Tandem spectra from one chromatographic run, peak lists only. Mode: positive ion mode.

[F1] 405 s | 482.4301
VS (above 50% of base peak): 283.175,465.379 | S (20-50%): 133.086,466.382 | M (5-20%): 177.112,183.211,221.140,265.161,271.260,284.179,315.284,467.378 | W (below 5%): 113.131,134.089,178.118,239.149,400.308,404.222

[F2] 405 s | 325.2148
VS (above 50% of base peak): 285.280 | S (20-50%): 129.052,153.137,196.999,200.033,225.104,236.087,265.141,268.274,269.142 | M (5-20%): 149.131,165.128,175.016,187.147,223.113,247.172,247.239,307.197

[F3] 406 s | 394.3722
VS (above 50% of base peak): 195.122,377.326 | S (20-50%): 133.085,196.128,378.327 | M (5-20%): 107.071,151.095,177.111 | W (below 5%): 102.068,115.903,134.089,152.105,159.116,163.096,165.131,178.116,237.124,279.221

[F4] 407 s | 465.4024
VS (above 50% of base peak): 133.086,283.175 | S (20-50%): 177.111,183.211,239.149 | M (5-20%): 178.117,188.108,195.120,196.121,221.136,227.236,255.235,271.266,284.176,315.291,421.341,451.361,463.314

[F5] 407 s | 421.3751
VS (above 50% of base peak): 133.085,239.148 | M (5-20%): 105.067,157.009,177.113,185.080,186.088,188.105,195.122,217.032,240.151,259.152,260.165,273.093,310.204,329.173,361.221,419.313

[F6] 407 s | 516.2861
VS (above 50% of base peak): 177.091 | S (20-50%): 377.195 | M (5-20%): 105.034,123.044,178.094,378.200 | W (below 5%): 106.041,109.099,133.084,179.096,359.209,417.239,499.234

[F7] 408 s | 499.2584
VS (above 50% of base peak): 177.091 | M (5-20%): 105.033,178.094,377.196 | W (below 5%): 123.045,378.203

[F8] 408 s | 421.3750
VS (above 50% of base peak): 185.082,217.035,239.148,259.154,273.096 | S (20-50%): 129.019,133.087,139.002,157.012,177.113,213.074,361.220 | M (5-20%): 111.005,127.149,183.209,260.152,269.136,329.161

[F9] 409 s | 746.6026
VS (above 50% of base peak): 283.266,547.333,729.535,730.534 | S (20-50%): 133.086,177.113,271.263,272.268,315.289,425.217,638.394,731.537,738.985,744.533 | M (5-20%): 193.153,279.197,485.299,739.479

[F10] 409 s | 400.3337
VS (above 50% of base peak): 185.080,259.153 | S (20-50%): 129.018,157.012,217.034 | M (5-20%): 111.008,130.027,139.002,166.085,213.075,223.122,226.215,260.159,273.096,329.156,361.223,365.305 | W (below 5%): 140.985

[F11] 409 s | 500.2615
VS (above 50% of base peak): 177.091 | S (20-50%): 105.033,377.196 | M (5-20%): 123.045,133.084,178.094,179.097,289.200,378.203 | W (below 5%): 107.090,117.092,223.098,274.250,327.250,451.200,468.414,471.401,493.832

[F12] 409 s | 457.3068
VS (above 50% of base peak): 377.326 | S (20-50%): 195.123,378.327 | M (5-20%): 91.052,133.084,175.013,196.128,203.915,228.127,257.189,271.259,277.145,388.347,395.184,441.376,442.367,455.187,457.300

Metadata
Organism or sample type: Homo sapiens
MS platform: maXis
Study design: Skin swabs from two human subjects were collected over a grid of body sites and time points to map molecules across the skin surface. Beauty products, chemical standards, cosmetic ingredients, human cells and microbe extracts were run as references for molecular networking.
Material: skin swab
Dataset: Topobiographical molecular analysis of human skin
